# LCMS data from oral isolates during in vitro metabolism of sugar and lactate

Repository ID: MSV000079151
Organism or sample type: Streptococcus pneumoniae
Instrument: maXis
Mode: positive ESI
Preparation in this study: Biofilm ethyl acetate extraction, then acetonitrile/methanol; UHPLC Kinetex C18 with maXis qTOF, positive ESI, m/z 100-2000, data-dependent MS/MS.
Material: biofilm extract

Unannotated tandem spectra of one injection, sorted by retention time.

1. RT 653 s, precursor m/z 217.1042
Ion m/z,rel. int. [%]
217.105,100
215.085,8
202.131,11
193.003,8
192.024,9
184.096,8
147.002,12
129.983,7
128.984,11
117.065,8

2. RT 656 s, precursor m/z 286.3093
Ion m/z,rel. int. [%]
286.310,100
267.269,9
257.182,9
229.156,12
175.145,8
169.104,9
159.119,8
147.117,14
119.089,8
95.080,8

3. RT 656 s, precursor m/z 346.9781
Ion m/z,rel. int. [%]
346.980,43
345.191,16
309.234,15
251.258,14
195.075,17
181.989,28
179.993,100
163.109,16
136.020,50
121.111,15

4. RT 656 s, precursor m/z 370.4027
Ion m/z,rel. int. [%]
370.404,100
360.035,10
349.018,13
329.246,13
327.229,18
271.936,11
260.907,10
229.920,10
202.214,11
189.164,10

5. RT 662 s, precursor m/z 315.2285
Ion m/z,rel. int. [%]
315.227,100
313.247,10
313.210,10
313.110,9
293.904,9
292.943,8
267.982,8
211.099,8
156.088,8
107.089,8

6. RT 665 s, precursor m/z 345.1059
Ion m/z,rel. int. [%]
345.106,100
343.222,4
327.264,3
312.684,3
238.955,3
184.075,5
156.138,29
105.036,3
104.980,3
100.076,3

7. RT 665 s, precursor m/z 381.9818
Ion m/z,rel. int. [%]
381.983,51
379.985,22
313.203,12
246.180,8
169.988,12
168.995,12
167.994,100
141.043,8
124.024,7
105.069,13

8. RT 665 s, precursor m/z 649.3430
Ion m/z,rel. int. [%]
630.627,5
347.101,8
346.107,17
345.105,100
330.256,6
329.245,22
327.228,7
324.196,7
252.265,4
156.138,15

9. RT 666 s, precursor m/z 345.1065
Ion m/z,rel. int. [%]
345.107,100
324.183,2
303.126,2
294.170,2
287.312,2
252.271,2
184.075,4
165.974,3
156.139,25
91.051,2

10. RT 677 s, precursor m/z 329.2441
Ion m/z,rel. int. [%]
329.244,100
327.228,36
308.157,11
291.127,10
290.078,12
242.137,10
227.173,11
214.085,11
213.087,11
132.961,10

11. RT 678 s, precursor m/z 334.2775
Ion m/z,rel. int. [%]
311.205,22
295.207,26
295.177,26
294.204,22
293.187,100
291.874,20
259.174,28
151.037,20
119.087,20
107.968,28

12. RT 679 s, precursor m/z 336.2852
Ion m/z,rel. int. [%]
336.286,100
334.275,16
311.196,14
301.175,12
294.189,9
293.188,17
278.236,10
257.236,8
184.072,10
150.131,8

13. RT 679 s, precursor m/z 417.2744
Ion m/z,rel. int. [%]
417.276,100
415.334,8
409.333,8
384.199,9
374.300,8
371.184,8
307.204,9
251.141,13
170.107,10
169.101,8

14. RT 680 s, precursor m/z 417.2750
Ion m/z,rel. int. [%]
417.275,100
407.354,6
383.053,6
357.189,6
336.280,12
322.240,6
313.205,6
258.243,6
184.076,9
134.937,6

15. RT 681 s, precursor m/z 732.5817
Ion m/z,rel. int. [%]
732.589,22
668.336,14
592.577,14
591.567,38
454.780,14
422.341,26
421.337,55
418.281,55
417.275,100
184.076,13

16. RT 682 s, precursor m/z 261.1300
Ion m/z,rel. int. [%]
261.130,100
259.287,7
222.177,9
220.090,8
207.087,7
204.157,8
166.015,10
154.958,8
146.069,10
135.006,9

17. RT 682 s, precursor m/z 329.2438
Ion m/z,rel. int. [%]
329.244,100
327.230,46
287.329,12
287.240,13
286.317,13
285.225,11
214.164,11
214.059,11
213.995,12
204.888,10

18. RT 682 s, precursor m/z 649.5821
Ion m/z,rel. int. [%]
630.619,21
436.871,10
365.257,9
341.133,9
337.285,36
336.287,100
329.252,9
299.206,9
264.270,15
150.127,9

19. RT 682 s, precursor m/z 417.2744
Ion m/z,rel. int. [%]
417.276,100
414.300,12
371.748,14
349.227,11
320.075,14
299.234,12
159.116,11
155.092,12
149.023,12
135.009,13

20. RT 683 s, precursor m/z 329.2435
Ion m/z,rel. int. [%]
329.244,100
327.228,41
305.302,11
303.989,11
264.999,10
258.957,8
254.248,8
185.129,7
184.120,10
125.141,9

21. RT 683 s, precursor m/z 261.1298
Ion m/z,rel. int. [%]
261.130,100
259.280,20
259.091,11
237.907,14
237.140,10
229.123,10
205.156,12
201.086,10
179.969,12
145.104,11

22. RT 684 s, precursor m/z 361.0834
Ion m/z,rel. int. [%]
361.083,10
328.248,2
319.184,2
211.122,2
189.120,2
174.110,2
173.117,7
172.116,100
117.056,4
116.053,18

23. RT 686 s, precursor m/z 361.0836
Ion m/z,rel. int. [%]
361.083,13
321.205,2
188.139,2
174.112,5
173.119,12
172.116,100
146.999,2
118.048,2
117.055,3
116.054,21

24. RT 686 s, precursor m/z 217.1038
Ion m/z,rel. int. [%]
217.105,100
214.117,10
213.050,9
194.106,12
184.053,8
181.156,11
179.084,11
175.119,10
174.993,10
142.073,11

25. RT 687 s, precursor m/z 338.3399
Ion m/z,rel. int. [%]
336.284,4
331.219,3
320.275,5
250.248,4
174.109,9
173.119,17
172.116,100
140.116,3
117.060,7
116.053,24

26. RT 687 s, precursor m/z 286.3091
Ion m/z,rel. int. [%]
286.310,100
284.334,13
271.240,20
241.744,13
201.950,12
199.149,14
185.134,13
157.099,16
149.094,12
105.071,13

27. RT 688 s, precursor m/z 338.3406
Ion m/z,rel. int. [%]
336.294,10
284.308,11
279.227,10
198.890,11
184.074,10
173.121,24
172.114,100
169.176,10
117.054,11
116.051,26

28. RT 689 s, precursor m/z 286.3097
Ion m/z,rel. int. [%]
286.308,100
259.242,12
231.177,18
213.166,20
209.094,12
205.170,13
188.106,12
154.073,11
139.109,14
133.103,11

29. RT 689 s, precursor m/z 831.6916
Ion m/z,rel. int. [%]
653.593,14
652.598,28
437.337,16
436.326,18
435.304,14
417.273,20
185.077,15
184.072,100
137.137,15
125.000,22

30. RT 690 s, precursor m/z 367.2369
Ion m/z,rel. int. [%]
367.238,100
365.132,40
355.202,13
327.226,19
325.215,22
161.130,17
159.117,13
156.145,11
135.115,29
112.121,11

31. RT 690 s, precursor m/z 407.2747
Ion m/z,rel. int. [%]
407.279,47
405.344,22
399.853,15
386.774,15
290.984,14
276.053,16
264.270,61
222.061,14
185.076,20
184.074,100

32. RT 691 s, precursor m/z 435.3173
Ion m/z,rel. int. [%]
435.320,100
404.799,13
397.283,12
392.182,12
316.050,13
267.155,13
217.036,12
184.076,21
181.100,14
116.055,12

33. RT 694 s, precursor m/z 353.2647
Ion m/z,rel. int. [%]
353.267,100
351.253,11
351.232,10
335.293,16
327.236,10
310.312,12
307.302,10
188.158,10
173.967,10
135.115,9

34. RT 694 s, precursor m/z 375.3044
Ion m/z,rel. int. [%]
375.305,100
331.211,53
326.156,59
313.029,57
304.020,53
255.124,60
236.120,60
159.118,66
146.932,66
127.030,49

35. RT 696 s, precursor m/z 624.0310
Ion m/z,rel. int. [%]
624.033,3
622.030,100
558.018,5
540.005,14
477.986,7
475.993,5
393.972,5
353.962,4
351.958,4
331.953,4

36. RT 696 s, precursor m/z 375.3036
Ion m/z,rel. int. [%]
375.304,100
373.298,67
359.220,50
349.230,50
325.215,66
284.247,55
255.115,53
247.027,60
235.888,51
153.069,50

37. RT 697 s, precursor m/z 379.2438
Ion m/z,rel. int. [%]
379.244,100
377.321,18
362.895,12
353.206,14
346.124,13
341.244,12
339.231,24
331.208,12
280.992,11
177.044,13

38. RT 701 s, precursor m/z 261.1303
Ion m/z,rel. int. [%]
261.131,100
259.296,8
259.205,55
222.185,6
204.147,8
203.143,8
192.186,9
176.975,5
158.892,8
133.110,7

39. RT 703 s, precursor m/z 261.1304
Ion m/z,rel. int. [%]
261.130,100
259.296,12
259.208,19
228.946,13
226.855,10
207.876,9
183.082,13
158.960,9
148.899,10
136.053,11

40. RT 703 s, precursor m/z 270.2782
Ion m/z,rel. int. [%]
270.277,100
237.112,10
228.240,9
214.211,10
185.137,9
181.156,9
171.107,9
158.150,11
156.971,9
128.061,9

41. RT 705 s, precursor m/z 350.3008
Ion m/z,rel. int. [%]
350.299,12
329.242,5
328.231,6
327.229,21
324.717,3
310.223,19
309.291,3
309.218,100
231.129,3
127.061,3

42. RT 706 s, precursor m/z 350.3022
Ion m/z,rel. int. [%]
350.303,13
347.139,5
335.302,6
328.225,6
327.229,15
325.736,6
311.227,9
310.224,37
309.219,100
307.196,5

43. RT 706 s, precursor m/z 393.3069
Ion m/z,rel. int. [%]
393.308,100
391.354,4
391.322,5
310.316,4
282.278,5
227.218,5
226.264,3
226.218,37
225.153,3
206.153,3

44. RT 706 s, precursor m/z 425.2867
Ion m/z,rel. int. [%]
425.287,100
423.373,15
397.294,6
386.273,6
360.072,6
342.925,7
273.262,6
171.118,7
145.102,6
135.124,6

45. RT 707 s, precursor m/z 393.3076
Ion m/z,rel. int. [%]
393.308,100
391.285,3
283.231,2
282.278,5
227.218,7
227.149,2
226.215,25
175.153,2
172.114,2
153.969,2

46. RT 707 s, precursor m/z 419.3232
Ion m/z,rel. int. [%]
419.324,100
417.278,24
417.185,8
381.205,5
283.164,5
268.135,5
254.251,10
253.259,5
239.154,5
166.086,5

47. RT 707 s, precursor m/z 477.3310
Ion m/z,rel. int. [%]
477.337,100
475.316,61
459.321,15
440.105,15
439.130,15
360.163,13
334.086,15
271.243,15
119.087,15
109.100,17

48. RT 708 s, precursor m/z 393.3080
Ion m/z,rel. int. [%]
393.308,100
391.265,4
299.698,8
297.992,6
296.715,3
282.280,7
254.251,4
227.223,5
226.217,17
214.140,4

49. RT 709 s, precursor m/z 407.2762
Ion m/z,rel. int. [%]
407.276,100
405.253,23
367.264,25
337.263,15
327.275,16
281.169,24
208.166,16
184.070,39
156.949,18
135.004,17

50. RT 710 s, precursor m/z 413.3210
Ion m/z,rel. int. [%]
413.323,100
411.377,19
411.290,13
385.346,12
366.871,15
333.010,13
308.185,12
212.235,41
186.135,13
131.085,13

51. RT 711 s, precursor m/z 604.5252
Ion m/z,rel. int. [%]
604.526,100
563.201,15
560.998,14
523.147,15
429.160,14
376.892,14
286.315,13
277.210,14
267.103,14
191.178,14

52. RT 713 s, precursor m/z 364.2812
Ion m/z,rel. int. [%]
364.282,100
347.337,8
341.168,7
336.263,6
334.771,7
334.261,14
326.261,7
325.259,22
201.012,6
133.098,7

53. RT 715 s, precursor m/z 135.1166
Ion m/z,rel. int. [%]
133.078,12
122.092,20
121.087,100
120.080,27
107.081,10
94.063,12
93.071,10
93.056,11
91.059,11
89.036,15

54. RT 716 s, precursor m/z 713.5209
Ion m/z,rel. int. [%]
419.259,6
418.253,5
417.251,37
401.247,6
400.246,22
399.240,100
382.232,6
381.231,26
371.250,4
339.219,5

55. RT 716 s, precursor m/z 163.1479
Ion m/z,rel. int. [%]
161.106,63
149.119,38
148.109,59
146.084,75
136.909,35
136.105,34
135.103,72
134.097,100
120.082,38
117.072,36

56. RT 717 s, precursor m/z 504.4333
Ion m/z,rel. int. [%]
504.436,81
384.279,25
366.268,44
356.279,24
354.268,20
347.792,31
347.295,100
341.274,25
340.781,28
331.765,23

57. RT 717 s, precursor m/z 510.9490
Ion m/z,rel. int. [%]
510.951,100
384.276,16
367.273,11
366.265,20
356.304,10
347.795,28
347.293,45
336.259,11
328.328,14
310.308,15

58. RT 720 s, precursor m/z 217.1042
Ion m/z,rel. int. [%]
217.105,100
197.157,11
195.133,12
186.127,14
177.124,11
168.114,11
161.067,11
158.066,12
133.091,11
105.072,10

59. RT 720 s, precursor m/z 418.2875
Ion m/z,rel. int. [%]
351.304,26
350.302,100
323.219,8
315.162,8
308.237,8
270.919,7
210.157,8
171.144,9
163.147,7
123.026,8

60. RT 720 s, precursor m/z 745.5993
Ion m/z,rel. int. [%]
437.295,9
420.293,24
419.295,36
418.280,48
417.275,98
351.305,31
350.303,100
349.263,9
349.211,8
185.129,8

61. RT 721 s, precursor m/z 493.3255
Ion m/z,rel. int. [%]
493.327,100
491.308,71
475.306,15
474.301,15
473.788,17
431.327,19
418.328,15
333.788,15
326.300,15
129.079,16

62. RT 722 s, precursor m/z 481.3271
Ion m/z,rel. int. [%]
481.330,100
479.349,29
479.308,35
478.333,16
443.346,16
442.132,16
441.132,38
439.131,32
418.283,17
344.135,18

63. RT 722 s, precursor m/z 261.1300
Ion m/z,rel. int. [%]
261.131,100
259.161,6
258.175,8
242.066,6
203.134,8
164.117,7
161.125,5
135.006,8
117.898,6
83.023,9

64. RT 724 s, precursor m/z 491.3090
Ion m/z,rel. int. [%]
491.309,100
489.299,52
474.304,25
449.300,25
447.332,21
350.259,21
324.287,42
288.930,20
167.099,20
162.906,20

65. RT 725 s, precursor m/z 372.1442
Ion m/z,rel. int. [%]
372.145,100
370.354,11
318.077,4
317.087,5
316.082,29
262.018,6
261.021,6
260.019,27
191.142,10
165.979,5

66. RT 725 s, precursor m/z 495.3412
Ion m/z,rel. int. [%]
495.344,100
493.326,97
492.311,21
457.301,17
452.296,11
437.824,11
350.306,11
255.229,11
242.915,12
144.065,11

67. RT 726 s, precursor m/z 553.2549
Ion m/z,rel. int. [%]
553.255,100
551.627,18
537.504,18
536.496,23
518.494,22
464.216,16
419.169,25
264.267,28
252.267,23
158.968,16

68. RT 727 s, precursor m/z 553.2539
Ion m/z,rel. int. [%]
553.254,100
551.381,13
550.640,11
550.309,16
536.506,15
519.483,13
518.503,12
419.184,11
264.267,28
134.999,17

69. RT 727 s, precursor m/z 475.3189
Ion m/z,rel. int. [%]
475.323,100
473.300,21
287.086,19
281.242,17
226.951,21
213.125,18
203.094,15
150.127,17
135.004,34
109.100,16

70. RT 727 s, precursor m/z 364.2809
Ion m/z,rel. int. [%]
364.282,100
362.242,7
323.305,6
321.230,6
291.225,7
243.110,9
216.922,7
158.963,14
137.135,7
95.083,6

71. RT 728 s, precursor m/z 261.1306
Ion m/z,rel. int. [%]
261.131,100
245.188,5
234.097,4
222.181,12
207.096,5
203.140,6
182.087,3
156.137,4
135.002,5
116.062,7

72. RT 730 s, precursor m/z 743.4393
Ion m/z,rel. int. [%]
619.569,3
385.210,12
384.220,18
383.216,100
369.013,4
184.077,5
173.120,8
172.116,45
120.082,3
116.053,20

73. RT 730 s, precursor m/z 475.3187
Ion m/z,rel. int. [%]
475.318,100
473.300,53
437.333,16
435.323,20
435.283,27
415.046,22
336.933,14
290.952,16
270.971,26
144.099,15

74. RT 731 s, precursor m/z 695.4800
Ion m/z,rel. int. [%]
593.413,6
385.212,6
384.219,24
383.215,100
336.259,9
335.254,27
184.073,5
174.112,5
172.115,42
116.053,12

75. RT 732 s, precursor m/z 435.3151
Ion m/z,rel. int. [%]
435.315,100
433.308,20
405.171,12
395.294,12
309.994,16
306.129,13
299.140,14
284.170,13
163.150,14
157.098,28

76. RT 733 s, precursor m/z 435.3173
Ion m/z,rel. int. [%]
435.318,100
433.314,13
332.255,11
262.185,14
211.168,13
198.136,12
197.132,11
173.099,12
150.138,11
144.089,13

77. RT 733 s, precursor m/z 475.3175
Ion m/z,rel. int. [%]
475.320,100
473.300,27
473.232,13
472.328,18
427.253,13
417.291,14
389.212,12
270.991,21
211.151,14
191.043,13

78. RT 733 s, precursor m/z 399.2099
Ion m/z,rel. int. [%]
399.210,100
367.714,2
264.276,2
243.072,3
222.182,2
221.110,2
179.142,3
160.094,3
143.083,3
115.033,2

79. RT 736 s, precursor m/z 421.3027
Ion m/z,rel. int. [%]
421.303,100
419.295,37
404.342,16
379.144,17
376.653,21
368.146,13
367.653,21
289.275,15
215.155,15
149.035,18

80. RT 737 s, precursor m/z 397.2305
Ion m/z,rel. int. [%]
397.231,100
395.287,24
302.112,23
255.210,15
186.132,57
184.076,18
143.080,18
139.036,20
136.012,15
128.147,20

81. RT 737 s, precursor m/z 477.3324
Ion m/z,rel. int. [%]
477.332,100
475.318,54
440.135,22
439.136,57
438.168,19
437.294,16
437.172,46
297.034,14
122.026,15
116.051,14

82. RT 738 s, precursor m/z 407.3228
Ion m/z,rel. int. [%]
407.323,100
377.321,11
367.260,11
320.270,11
266.170,11
264.270,33
255.226,12
240.235,11
184.072,38
119.082,11

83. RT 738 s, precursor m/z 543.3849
Ion m/z,rel. int. [%]
543.386,100
541.527,10
541.357,14
540.856,19
540.777,11
540.535,13
540.355,13
533.830,12
379.158,13
162.908,11

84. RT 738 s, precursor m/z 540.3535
Ion m/z,rel. int. [%]
540.352,100
538.597,52
538.355,46
537.393,61
501.316,43
323.198,42
200.949,38
156.137,65
135.006,37
130.160,36

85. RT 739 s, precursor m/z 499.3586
Ion m/z,rel. int. [%]
499.358,100
497.352,18
497.263,6
496.325,14
487.325,7
459.327,12
458.273,7
449.245,7
411.288,9
261.200,7

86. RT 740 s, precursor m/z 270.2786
Ion m/z,rel. int. [%]
270.277,100
247.223,10
215.181,23
210.131,11
201.163,10
184.085,9
149.133,17
135.004,18
128.066,13
119.083,10

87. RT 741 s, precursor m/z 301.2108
Ion m/z,rel. int. [%]
301.212,100
283.251,8
259.253,14
258.251,51
257.254,15
243.175,9
236.968,7
217.103,10
188.027,7
146.108,12

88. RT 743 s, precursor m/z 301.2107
Ion m/z,rel. int. [%]
301.210,100
276.263,8
258.250,54
257.245,21
240.238,15
231.101,9
172.124,7
138.092,8
129.158,7
110.105,6

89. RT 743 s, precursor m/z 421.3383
Ion m/z,rel. int. [%]
421.339,100
419.292,62
351.292,11
331.215,10
313.206,18
269.195,9
262.043,9
184.082,16
109.100,8
109.063,8

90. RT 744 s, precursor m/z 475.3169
Ion m/z,rel. int. [%]
475.319,100
473.348,10
473.297,25
473.098,14
472.387,14
435.284,14
350.220,12
175.150,10
172.118,16
110.069,9

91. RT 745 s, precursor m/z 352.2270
Ion m/z,rel. int. [%]
352.229,100
350.305,83
349.311,14
328.273,17
319.761,15
311.233,31
310.218,17
309.217,56
240.101,23
196.112,59

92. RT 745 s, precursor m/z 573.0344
Ion m/z,rel. int. [%]
573.036,100
401.902,21
400.909,11
399.909,24
362.114,12
314.209,11
306.026,15
262.982,17
191.997,29
116.054,14

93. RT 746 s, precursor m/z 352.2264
Ion m/z,rel. int. [%]
352.224,100
350.303,91
350.192,27
331.295,22
311.239,30
304.742,17
240.105,28
196.112,29
166.936,15
111.080,15

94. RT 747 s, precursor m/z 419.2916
Ion m/z,rel. int. [%]
419.288,100
417.209,14
404.344,12
376.235,13
351.289,15
350.295,12
335.349,12
185.096,15
167.990,35
137.093,13

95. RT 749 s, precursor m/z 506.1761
Ion m/z,rel. int. [%]
506.176,100
504.458,14
503.274,13
464.133,11
463.376,11
356.212,12
339.341,11
237.173,12
135.004,10
121.063,11

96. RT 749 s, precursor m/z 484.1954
Ion m/z,rel. int. [%]
484.196,100
482.469,33
442.138,49
441.130,70
440.133,33
426.140,36
425.138,40
424.142,94
396.141,64
172.111,27

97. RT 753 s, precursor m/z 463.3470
Ion m/z,rel. int. [%]
463.348,100
461.305,6
443.334,5
434.312,5
423.239,5
327.221,4
310.312,14
207.182,4
130.983,4
106.068,5

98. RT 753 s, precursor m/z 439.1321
Ion m/z,rel. int. [%]
439.132,36
437.395,16
437.318,14
437.283,26
436.390,15
436.326,13
311.314,24
310.309,100
172.118,22
116.050,13

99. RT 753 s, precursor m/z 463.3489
Ion m/z,rel. int. [%]
463.350,100
461.374,8
461.312,14
460.394,9
460.322,11
421.309,9
311.302,8
169.044,9
133.098,8
123.119,8

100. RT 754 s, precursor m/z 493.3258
Ion m/z,rel. int. [%]
493.327,100
491.318,34
475.326,22
451.188,27
445.852,16
326.311,24
324.278,17
282.077,21
280.076,23
185.153,16
